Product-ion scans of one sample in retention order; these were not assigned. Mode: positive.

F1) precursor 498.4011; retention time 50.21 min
481.1030|15.8, 453.3444|18.5, 391.7436|100.0, 389.8809|4.3, 375.7214|3.8
367.9185|3.6, 344.3983|3.9, 291.1944|8.5, 280.3023|4.2, 267.3192|4.0
216.1231|10.7, 159.0920|4.8, 155.8791|4.7

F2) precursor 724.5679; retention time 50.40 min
706.4972|38.1, 706.4498|19.7, 696.5175|8.2, 678.4998|100.0, 677.5004|6.2
661.3381|3.9, 660.4911|6.0, 598.4271|4.6, 594.1893|4.3, 524.1172|6.0
508.2541|4.6, 456.7446|4.7, 452.6539|4.1, 450.6756|3.7, 404.9028|4.0
387.7719|4.1, 387.1038|3.7, 344.7567|4.2, 343.0439|4.7, 304.9036|3.3
265.8697|3.9, 231.0909|4.2, 213.8581|3.7, 195.0369|3.8

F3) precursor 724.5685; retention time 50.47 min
708.4521|2.2, 707.4695|100.0, 689.4591|21.7, 681.4916|35.3, 680.4638|3.6
679.5071|6.0, 671.4501|4.0, 669.4526|4.1, 666.5018|2.9, 663.4803|6.2
651.4945|1.5, 636.4314|1.9, 625.4625|1.6, 625.4313|1.5, 612.3930|1.6
611.4848|15.1, 608.4030|10.4, 594.3881|4.0, 583.4562|2.8, 580.4075|8.3
563.3771|1.6, 553.4006|2.7, 498.3660|5.0, 480.4578|1.8, 467.3215|2.4
453.3450|2.9, 411.6759|1.5, 389.3535|1.5, 382.2348|2.3, 354.2385|4.9
346.1928|1.6, 337.2126|9.5, 293.3058|1.5, 284.0613|1.4, 273.8741|1.5
207.0351|1.4

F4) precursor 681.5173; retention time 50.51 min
681.5197|100.0, 663.5099|11.4, 662.5069|26.3, 661.5023|1.2, 645.4993|1.0
644.4963|3.3, 570.4803|1.3, 563.4012|2.9, 553.4524|2.5, 552.4740|1.3
472.3588|2.3, 471.3555|1.2, 455.3520|0.8, 454.3480|4.1, 453.3649|4.7
452.3608|2.9, 437.3409|4.8, 436.3377|28.8, 435.3346|16.0, 418.3271|1.8
417.3236|1.1, 338.2170|1.0, 337.2326|6.0, 336.2292|6.4, 335.2454|0.9
327.2848|3.0, 326.2813|3.4, 309.2547|0.7, 227.1955|1.3, 226.1921|2.6
211.1528|0.9, 210.1689|2.8, 210.1496|2.0, 209.1656|5.4

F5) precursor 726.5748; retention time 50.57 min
713.7820|5.3, 708.4727|100.0, 690.4622|24.4, 682.4941|32.3, 681.4594|6.5
677.4841|3.7, 672.4535|6.3, 670.4585|8.1, 664.4827|5.3, 612.4879|10.2
609.4006|6.9, 580.4026|3.8, 567.4180|4.1, 550.9225|4.5, 545.3702|3.6
514.9540|3.2, 440.5027|3.5, 400.6728|3.2, 364.1450|3.6, 323.2131|3.2
320.2753|4.3, 306.1416|3.2, 299.9318|3.4, 290.3118|3.5, 282.0836|3.1
210.7591|3.1, 205.0238|3.6

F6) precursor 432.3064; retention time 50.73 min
415.0826|100.0, 402.2233|6.4, 384.0577|8.0, 362.2816|5.4, 343.8464|6.6
342.3836|7.4, 336.8123|6.4, 326.3343|6.2, 326.2819|12.2, 322.9159|62.1
320.9191|95.8, 304.0589|7.2, 302.0970|6.9, 297.6929|6.0, 229.2024|6.5
219.7469|6.6, 216.8180|6.3, 216.2305|6.7, 211.8353|5.7, 210.9504|13.0
209.1648|27.1, 192.2178|7.9, 120.0946|5.3, 110.0592|5.0, 107.0132|5.9

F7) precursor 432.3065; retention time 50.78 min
419.1451|5.0, 415.0874|4.8, 414.0800|100.0, 387.3978|3.5, 387.0907|8.3
322.9164|11.4, 320.9194|17.4, 316.7666|3.9, 220.9337|3.2, 174.9177|2.7
157.1125|3.2, 109.1066|3.5

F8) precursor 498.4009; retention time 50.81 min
481.1030|35.6, 480.9845|5.8, 480.3526|8.9, 471.9549|5.4, 464.7509|5.2
453.3413|16.1, 425.4776|6.7, 411.7409|6.6, 399.7946|5.5, 391.7431|100.0
388.2476|7.3, 380.1319|5.5, 376.9131|4.4, 265.0289|5.4, 257.2456|5.0
216.1228|14.2, 178.1832|5.9, 141.9859|5.2

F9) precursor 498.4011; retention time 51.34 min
489.4452|5.2, 482.0246|5.8, 481.1054|24.4, 453.3455|16.7, 391.7447|100.0
305.2887|3.9, 225.8238|4.5, 216.1234|8.8, 188.9308|5.0, 179.2032|5.4
141.0116|6.1

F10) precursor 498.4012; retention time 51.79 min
484.1409|4.7, 481.1024|28.5, 454.1362|5.5, 447.3263|4.8, 432.7852|10.7
420.0822|4.4, 420.0665|4.3, 411.3607|5.1, 392.7450|11.5, 392.2458|34.4
391.7437|100.0, 354.9628|6.8, 338.2631|5.0, 329.1989|4.8, 323.1139|5.2
322.9812|4.8, 307.7432|5.4, 291.1943|13.5, 255.9631|5.2, 240.9208|5.8
216.1230|10.9, 167.0255|4.2, 159.0920|6.2

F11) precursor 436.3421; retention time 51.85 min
436.3372|3.8, 418.3258|46.0, 417.3223|14.4, 414.3848|1.4, 391.2821|3.5
391.2021|2.4, 383.0262|1.6, 337.2317|100.0, 336.2283|70.2, 335.2463|3.1
326.2798|2.8, 323.0811|1.4, 310.9082|1.6, 310.2583|2.6, 309.2544|3.4
228.1593|3.1, 227.1949|29.9, 227.1746|2.2, 226.1914|43.9, 211.1522|5.4
210.1683|11.3, 210.1490|16.9, 209.1649|16.3, 206.9064|1.7, 126.1375|1.8

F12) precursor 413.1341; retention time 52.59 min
405.2908|11.6, 404.7918|44.0, 404.2916|30.6, 402.8641|6.4, 396.1266|71.7
396.0697|20.7, 396.0495|5.2, 395.3281|5.1, 369.2497|12.5, 369.0800|100.0
368.0772|12.3, 341.2595|6.7, 328.1794|6.1, 325.9930|9.8, 305.7949|5.6
278.1057|5.9, 268.8018|6.4, 251.9587|5.2, 211.9126|5.6, 155.9333|5.3
107.1386|6.9, 100.1098|8.2

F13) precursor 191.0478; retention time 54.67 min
186.1713|3.1, 176.8229|3.2, 175.9641|4.5, 175.0487|18.9, 171.9863|3.5
164.0002|5.6, 162.7994|3.1, 161.0121|3.6, 145.9900|100.0, 145.0271|5.3
144.9823|8.8, 131.9448|3.1, 129.9585|14.1, 129.0226|3.1, 125.1292|3.0
116.9874|6.5, 111.8755|3.1, 97.8996|2.7, 58.0645|5.0

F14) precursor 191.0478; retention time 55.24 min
179.8437|1.8, 175.9646|3.1, 175.0489|36.8, 164.0007|4.7, 163.0376|3.8
161.9598|1.9, 147.0431|2.0, 145.9900|100.0, 145.0273|6.2, 144.9821|10.8
136.0056|3.3, 129.9587|11.1, 125.9766|1.8, 119.8792|1.6, 119.0114|3.4
119.0027|2.5, 117.9946|2.7, 116.9959|3.4, 116.9873|3.8, 104.0506|1.7
72.9380|1.5, 65.9217|1.5, 59.9480|2.0, 58.0644|3.3, 56.0051|1.5
54.0740|1.7

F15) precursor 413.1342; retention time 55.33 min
404.7844|4.4, 397.0703|12.0, 396.1282|26.0, 396.0700|100.0, 386.0861|9.6
381.0250|3.9, 369.2118|6.1, 369.0804|31.1, 368.0757|8.9, 351.1797|4.4
293.0168|3.4, 272.7666|3.8, 250.3084|3.9, 216.2251|4.0, 202.1543|4.1
195.9951|3.7, 174.0188|5.2, 156.1425|3.6

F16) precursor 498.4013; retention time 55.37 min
481.1042|15.0, 480.1293|31.1, 467.2225|3.8, 453.3439|9.5, 391.7445|100.0
284.6840|6.4, 240.9727|3.3, 218.9480|4.1, 216.1237|10.4, 185.8731|3.6
167.1502|3.4, 143.9454|3.4, 130.1471|3.5, 128.9852|3.2, 127.8691|3.5

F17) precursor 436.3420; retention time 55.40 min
436.3358|7.4, 419.2716|2.0, 418.3259|43.4, 417.3225|19.4, 412.3419|2.0
391.3009|1.7, 391.2861|2.0, 390.0292|2.3, 373.1876|3.8, 342.2932|1.7
337.2317|100.0, 336.2282|76.8, 335.2431|4.0, 326.2810|2.3, 324.2627|1.9
310.2589|2.1, 309.2531|2.4, 236.0665|2.0, 229.1642|3.1, 228.1596|5.4
228.0214|1.4, 227.1949|30.1, 226.1916|41.5, 218.0994|1.7, 211.1521|7.9
210.1685|11.8, 210.1488|16.3, 209.1652|17.3, 201.7677|1.8, 200.8207|1.5
189.1523|1.8, 184.0047|2.1, 182.1542|2.2, 156.8432|1.4

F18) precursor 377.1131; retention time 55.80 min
377.1131|67.9, 349.0818|100.0, 331.0714|19.4, 321.0508|12.5, 303.0397|2.7

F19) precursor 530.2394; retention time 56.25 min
512.3454|2.1, 507.7512|2.3, 506.8358|3.6, 485.3288|3.5, 485.2900|85.6
485.2017|100.0, 485.0718|2.4, 485.0110|3.5, 484.0177|2.0, 455.3224|2.5
448.8923|2.1, 440.3221|3.2, 412.6593|2.0, 399.3674|2.2, 377.1134|6.8
351.1799|3.1, 347.6829|2.5, 337.2014|6.8, 329.8330|1.9, 317.0795|2.0
310.9285|2.0, 309.8083|1.7, 230.8388|1.8, 227.2800|1.9, 189.1113|2.7
185.1343|2.0, 177.1184|1.7, 167.1659|2.0, 166.8284|2.0, 161.1951|2.0
159.9643|1.9

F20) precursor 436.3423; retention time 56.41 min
436.3359|3.4, 418.3260|35.9, 417.3226|25.9, 391.3420|4.1, 337.2317|84.3
336.2282|100.0, 335.2450|4.5, 326.2812|3.6, 325.2949|1.5, 313.2387|1.2
313.2340|1.3, 309.2540|2.3, 308.2680|1.6, 265.2145|2.0, 237.2143|1.4
232.9406|1.4, 230.7911|1.2, 229.1624|2.2, 228.1603|2.4, 227.1949|20.5
226.1915|53.4, 213.0069|1.4, 211.1523|6.6, 210.1687|9.1, 210.1489|21.9
209.1649|21.2, 206.0965|1.5, 183.2188|1.3, 177.0584|1.6, 173.9154|1.3
152.9900|1.3, 130.9129|1.2

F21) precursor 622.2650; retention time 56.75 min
608.3400|3.9, 577.2087|100.0, 577.0328|15.6, 535.4048|4.2, 532.1483|8.9
504.0961|5.0, 454.9807|4.4, 450.9467|4.6, 427.0240|3.2, 422.1737|4.3
412.0675|4.6, 336.2095|4.3, 257.3024|3.6, 244.2148|4.0, 178.1326|3.5

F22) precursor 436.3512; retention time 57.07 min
421.7343|1.2, 418.3261|45.8, 418.1081|1.4, 417.3222|24.0, 416.9740|1.5
391.3421|6.9, 391.2954|3.9, 390.0309|1.6, 370.7425|1.2, 357.8775|2.5
346.9864|1.4, 337.2317|100.0, 336.2282|87.2, 335.2435|5.6, 327.9441|2.6
326.9356|5.6, 326.2803|2.4, 325.2961|3.1, 310.2567|2.0, 309.2536|3.4
302.9557|1.4, 229.1629|2.8, 228.1593|4.5, 227.1949|30.7, 226.1915|48.9
211.1521|7.8, 210.1684|11.1, 210.1488|16.1, 209.1648|20.4, 185.9218|1.5
183.2178|1.4, 168.9319|1.1, 166.1589|1.9, 136.9492|1.3, 115.0610|1.2

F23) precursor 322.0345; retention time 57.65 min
322.0348|12.7, 304.0241|100.0, 303.0401|15.1, 295.0237|1.2, 278.0353|1.1
236.1057|1.6, 175.0022|1.1

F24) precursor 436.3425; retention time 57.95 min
436.3360|5.2, 432.1833|1.2, 418.3259|45.4, 417.3224|20.5, 391.4820|1.5
391.3416|15.9, 363.8297|1.2, 346.7031|1.2, 337.2317|100.0, 336.2281|79.4
335.2443|2.9, 329.8692|1.3, 326.2798|2.6, 325.2955|2.3, 310.2566|1.6
310.1801|1.2, 309.2556|2.2, 308.2716|1.6, 265.2161|4.3, 263.2717|1.3
254.3014|1.2, 231.2446|1.5, 229.1632|2.0, 228.1597|1.9, 227.1948|29.8
226.1914|45.9, 211.1521|9.6, 210.1682|11.9, 210.1488|20.0, 209.1649|22.0
197.1512|1.4, 192.1378|2.2, 182.1537|1.6, 177.9892|1.3, 156.8503|1.4
146.0532|1.5

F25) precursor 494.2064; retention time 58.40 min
476.1251|1.6, 466.1077|1.1, 449.3846|3.8, 449.1505|100.0, 449.0997|24.5
429.8577|1.0, 393.0881|14.1, 386.0109|1.6

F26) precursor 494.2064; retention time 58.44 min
477.1081|100.0, 477.0710|11.3, 467.0512|14.1, 459.0975|9.6, 457.7955|2.0
456.9995|1.9, 450.1530|17.5, 450.1020|5.0, 450.0795|7.4, 449.3838|2.6
449.1520|2.2, 449.0398|5.0, 402.0590|2.6, 384.0511|3.0, 330.0009|2.0
279.8767|1.9, 278.1489|2.1, 254.0341|1.8, 200.1767|2.3, 188.8797|1.9
181.0043|1.9, 174.1330|1.8, 148.0817|2.0

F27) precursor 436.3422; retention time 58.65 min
436.3369|4.6, 418.3259|27.1, 417.3224|30.3, 391.3422|14.1, 391.1612|1.1
360.3418|1.0, 356.2975|1.4, 337.2317|69.3, 336.2281|100.0, 335.2445|6.0
327.2839|1.2, 326.2799|2.9, 325.2964|1.2, 318.2184|1.2, 309.2531|1.4
304.0430|1.0, 229.1632|2.4, 228.1594|4.3, 227.1949|20.1, 227.1743|1.2
226.1914|48.0, 211.1522|4.2, 210.1684|8.0, 210.1489|13.8, 209.1648|20.5
182.1539|1.9

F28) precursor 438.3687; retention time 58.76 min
420.0628|1.3, 419.3301|2.4, 412.0815|11.2, 411.0971|4.6, 411.0610|2.3
410.9853|1.3, 402.3851|1.4, 393.3506|1.6, 393.3110|100.0, 367.0699|1.6
338.2351|5.2, 337.2309|2.5, 242.9959|1.4, 240.7655|1.2, 239.1494|2.2
217.8466|1.3, 215.1382|1.3, 211.1506|1.4, 195.2432|1.4, 190.1865|1.3
189.8166|1.5, 183.1852|1.5, 150.9159|1.4, 139.9326|1.3, 123.8603|1.4
110.0956|1.2

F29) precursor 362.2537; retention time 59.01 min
353.7954|3.9, 353.2929|15.7, 353.1038|6.4, 344.2304|3.4, 340.3217|5.5
338.8562|2.5, 317.1960|100.0, 312.2533|8.0, 302.1954|4.6, 301.2137|4.0
299.1856|44.3, 283.2633|6.9, 278.0316|2.6, 251.2648|2.7, 237.9131|2.7
201.1023|31.9, 200.0754|2.4, 189.8615|2.5, 189.2035|2.3, 171.1380|2.5
162.1954|2.6, 143.0079|2.5, 137.8615|2.6, 109.0233|2.3, 104.9805|2.4
104.9578|2.5

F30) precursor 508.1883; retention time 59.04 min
480.0148|4.2, 464.0674|10.2, 463.3983|11.7, 463.1308|50.7, 445.2929|4.7
445.1201|100.0, 423.0381|4.3, 408.0898|3.1, 372.8824|3.4, 371.1014|99.6
348.7170|3.2, 346.9377|3.5, 306.1634|3.2, 297.0826|44.0, 281.0511|9.1
266.2112|3.2, 223.0639|31.6, 196.8243|3.4, 188.8338|3.3, 181.1135|3.8
149.0447|11.3, 146.1410|3.6, 134.8274|3.1, 131.0940|3.4

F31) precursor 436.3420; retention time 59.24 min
436.3369|6.1, 418.3258|26.0, 417.3223|30.7, 391.3422|6.7, 337.2316|56.8
336.2282|100.0, 335.2444|6.0, 326.2808|2.8, 325.2953|1.1, 310.2580|1.1
309.2532|2.7, 308.2693|1.5, 229.1629|1.4, 228.1595|3.8, 227.1949|14.1
226.1915|50.9, 211.1523|4.9, 210.1683|5.4, 210.1489|15.7, 209.1649|21.8
182.1538|1.8

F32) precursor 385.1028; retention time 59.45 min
385.1082|4.1, 372.0720|2.0, 368.0766|100.0, 367.3361|31.8, 367.2209|1.7
367.1360|1.3, 367.0927|6.8, 366.2784|1.4, 357.0589|2.0, 356.0551|6.3
350.0652|7.7, 349.0866|1.3, 340.3215|5.0, 324.3232|1.6, 291.8022|1.4
248.1099|1.0, 245.0606|1.5, 226.2095|1.2, 202.0497|1.5, 175.0023|2.2
173.1320|1.5, 165.2061|1.1, 157.1620|1.0, 123.1177|1.6

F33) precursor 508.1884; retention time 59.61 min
508.1872|2.4, 480.0131|3.1, 464.0661|7.0, 463.3979|14.0, 463.1306|53.7
462.3951|4.1, 445.1201|100.0, 436.4096|2.6, 428.2134|2.5, 415.9627|2.9
377.7787|2.8, 371.1013|79.7, 355.0712|5.1, 343.7439|3.4, 307.7349|2.2
307.7287|2.2, 297.0824|46.1, 281.0512|8.6, 276.1193|3.3, 239.9133|2.3
223.0636|28.1, 159.9068|2.5, 149.0446|7.9, 147.9184|2.6, 135.8300|2.4
125.8843|2.2

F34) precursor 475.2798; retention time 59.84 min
460.2521|5.0, 458.0699|13.6, 457.3681|7.2, 457.1028|5.9, 447.0976|5.5
447.0351|9.1, 439.4085|9.3, 435.0350|3.7, 419.1402|4.7, 412.2104|12.6
388.1837|100.0, 387.1797|19.4, 382.0832|4.5, 311.0202|4.4, 246.0267|4.1
244.0765|4.7, 221.9879|61.3, 215.9066|4.1, 194.9419|4.4, 179.1726|4.8
160.1498|4.4, 145.0525|4.1

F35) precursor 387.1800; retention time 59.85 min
369.2383|100.0, 369.1773|1.3, 369.0794|4.1, 355.2228|28.2, 337.2122|25.1
281.1019|23.0, 265.1071|6.9, 263.0915|8.6, 245.0809|3.5, 242.1749|1.1
233.0808|4.3, 228.1595|1.5, 227.1755|2.1, 202.0498|1.2, 137.0598|1.1
127.0390|3.2, 119.0492|4.5

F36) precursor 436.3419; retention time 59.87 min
436.3365|6.8, 418.3259|25.3, 417.3223|29.5, 391.3416|6.3, 391.1912|1.7
337.2316|56.2, 336.2281|100.0, 335.2439|3.7, 326.2805|2.8, 318.2166|1.0
310.2565|1.5, 309.2538|2.6, 308.2696|1.6, 293.2220|1.0, 229.1627|1.4
228.1592|3.1, 227.1949|16.1, 226.1914|50.1, 211.1523|6.0, 210.1683|6.6
210.1489|16.3, 209.1648|19.0, 183.1569|1.0, 182.1538|1.3

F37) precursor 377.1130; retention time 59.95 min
377.1131|36.7, 349.0818|100.0, 331.0713|17.0, 321.0505|10.5, 303.0397|2.2

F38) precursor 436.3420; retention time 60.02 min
436.3377|13.1, 419.3618|7.6, 419.3295|31.4, 418.3256|29.2, 392.3452|38.4
392.2876|38.7, 388.2772|6.3, 385.9329|6.3, 364.3214|8.6, 351.1344|4.7
338.2352|67.0, 337.2317|100.0, 336.2280|18.9, 297.1527|5.2, 292.2560|4.9
282.1715|4.5, 236.7734|6.2, 233.8132|4.8, 228.1979|8.4, 227.1947|31.4
226.1916|32.7, 226.0379|6.0, 211.1526|12.4, 210.1680|20.0, 210.1491|14.8
209.1649|19.0, 200.2301|7.0, 181.1163|5.8, 168.2110|4.7, 139.0554|5.7

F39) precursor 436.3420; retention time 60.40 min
436.3368|5.6, 418.3259|26.6, 417.3222|28.7, 391.3423|10.0, 337.2317|56.2
336.2281|100.0, 335.2445|5.8, 326.2801|3.0, 325.2957|1.3, 310.2581|1.3
309.2536|2.6, 308.2692|1.7, 228.1595|3.9, 227.1949|16.4, 226.1914|48.8
211.1523|4.6, 210.1682|6.9, 210.1490|15.5, 209.1649|19.8, 195.1227|1.9
182.1539|2.1

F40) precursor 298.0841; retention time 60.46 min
298.0865|3.5, 290.0818|4.0, 289.0789|100.0, 280.2993|5.4, 280.0958|2.7
266.7064|2.1, 253.1647|3.9, 238.2161|3.7, 192.9775|1.8, 173.9352|1.7
144.8589|1.8, 139.8168|1.9, 132.1596|1.7, 124.9443|1.7, 108.0443|6.6
93.0569|2.4, 92.1018|1.7, 81.9998|1.6, 71.9485|1.7, 70.9679|1.7

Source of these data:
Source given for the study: environmental samples
MS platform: LTQ Orbitrap Velos Pro
Preparation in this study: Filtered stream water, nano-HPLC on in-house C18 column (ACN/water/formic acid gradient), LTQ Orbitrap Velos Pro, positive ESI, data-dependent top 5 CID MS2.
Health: hydraulic fracturing unimpacted
Microcosm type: biotic
Treatment: DBNPA biocide
Setting: West Elk stream
Time: day 21
Material: stream water
Title: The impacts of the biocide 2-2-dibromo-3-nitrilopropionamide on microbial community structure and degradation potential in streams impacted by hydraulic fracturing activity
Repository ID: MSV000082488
